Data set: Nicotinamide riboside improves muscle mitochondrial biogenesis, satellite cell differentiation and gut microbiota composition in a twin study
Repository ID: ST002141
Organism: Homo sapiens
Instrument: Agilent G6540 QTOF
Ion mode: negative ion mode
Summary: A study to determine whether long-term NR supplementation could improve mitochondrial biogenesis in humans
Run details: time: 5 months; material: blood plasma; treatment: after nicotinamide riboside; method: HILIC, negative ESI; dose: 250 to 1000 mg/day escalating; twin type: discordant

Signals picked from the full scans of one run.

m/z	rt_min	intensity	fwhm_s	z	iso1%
877.010	11.74	1.0e3	26	-	-
793.004	11.74	9.9e2	31	-	-
862.999	11.74	8.7e2	17	-	-
306.999	11.75	1.2e3	15	-	-
659.000	11.75	1.2e3	15	-	-
627.000	11.75	1.2e3	59	-	-
567.007	11.75	1.1e3	6	-	-
512.992	11.75	1.0e3	4	-	-
865.006	11.75	8.3e2	40	-	-
773.000	11.75	8.1e2	4	-	-
606.998	11.76	1.2e3	52	-	-
320.994	11.76	9.4e2	5	-	-
280.993	11.76	8.7e2	4	-	-
909.010	11.76	8.1e2	6	-	-
709.002	11.77	1.1e3	22	-	-
331.000	11.77	1.0e3	6	-	-
328.993	11.77	9.2e2	18	-	-
690.994	11.77	8.0e2	8	-	-
240.992	11.78	1.2e3	26	-	-
710.996	11.78	1.1e3	5	-	-
723.004	11.78	9.5e2	7	-	-
278.993	11.78	9.4e2	7	-	-
715.011	11.78	8.8e2	5	-	-
587.001	11.79	1.3e3	68	-	-
410.992	11.79	1.2e3	18	-	-
823.003	11.79	1.1e3	18	-	-
789.006	11.79	1.1e3	20	-	-
519.002	11.79	9.8e2	9	-	-
833.007	11.79	8.6e2	9	-	-
398.994	11.80	1.3e3	18	-	-
747.002	11.80	1.1e3	29	-	-
510.998	11.80	1.1e3	7	-	-
481.003	11.80	1.0e3	5	-	-
696.999	11.80	1.0e3	22	-	-
496.996	11.81	1.2e3	46	-	-
853.009	11.81	8.7e2	23	-	-
304.991	11.81	8.7e2	5	-	-
254.989	11.81	8.5e2	14	-	-
506.993	11.83	1.2e3	12	-	-
619.002	11.83	1.2e3	28	-	-
226.996	11.83	1.2e3	12	-	-
971.009	11.83	8.8e2	48	-	-
731.003	11.84	1.2e3	21	-	-
500.989	11.84	1.0e3	6	-	-
811.001	11.84	9.3e2	7	-	-
567.000	11.85	1.2e3	40	-	-
704.997	11.85	1.2e3	14	-	-
905.003	11.85	8.4e2	8	-	-
897.004	11.85	8.4e2	12	-	-
959.016	11.85	8.1e2	6	-	-
662.995	11.86	1.0e3	7	-	-
364.993	11.86	9.8e2	16	-	-
787.005	11.86	9.7e2	88	-	-
113.989	11.86	8.9e2	20	-	-
248.995	11.86	8.8e2	8	-	-
1009.013	11.86	8.4e2	26	-	-
689.001	11.87	1.3e3	41	-	-
785.003	11.87	1.0e3	34	-	-
577.004	11.87	9.5e2	6	-	-
274.989	11.87	9.0e2	6	-	-
817.011	11.87	8.6e2	8	-	-
933.007	11.87	8.2e2	9	-	-
266.990	11.87	7.9e2	17	-	-
599.000	11.88	1.2e3	35	-	-
474.998	11.88	1.0e3	9	-	-
739.000	11.88	9.6e2	13	-	-
290.993	11.88	9.5e2	6	-	-
348.992	11.89	1.1e3	6	-	-
288.997	11.89	9.0e2	10	-	-
601.001	11.90	1.2e3	67	-	-
378.995	11.90	1.2e3	26	-	-
652.999	11.90	9.8e2	28	-	-
777.004	11.90	9.0e2	14	-	-
284.998	11.90	8.2e2	13	-	-
436.997	11.91	1.2e3	59	-	-
691.000	11.91	1.1e3	20	-	-
721.000	11.91	1.1e3	15	-	-
749.001	11.91	1.1e3	54	-	-
320.998	11.91	1.0e3	10	-	-
780.999	11.91	9.7e2	10	-	-
921.008	11.91	9.2e2	76	-	-
328.992	11.91	8.3e2	6	-	-
919.008	11.91	8.1e2	12	-	-
379.001	11.92	1.0e3	6	-	-
809.007	11.92	1.0e3	60	-	-
735.001	11.92	1.0e3	21	-	-
293.176	11.92	8.9e2	20	-	-
819.011	11.92	8.9e2	14	-	-
620.999	11.93	1.2e3	20	-	-
747.008	11.93	1.2e3	5	-	-
460.992	11.93	1.1e3	6	-	-
634.998	11.93	1.1e3	12	-	-
360.996	11.93	1.1e3	9	-	-
779.010	11.93	1.0e3	6	-	-
274.993	11.93	9.7e2	5	-	-
310.996	11.93	8.0e2	7	-	-
669.001	11.94	1.2e3	30	-	-
302.992	11.94	1.1e3	10	-	-
352.991	11.94	1.1e3	4	-	-
901.004	11.94	1.0e3	21	-	-
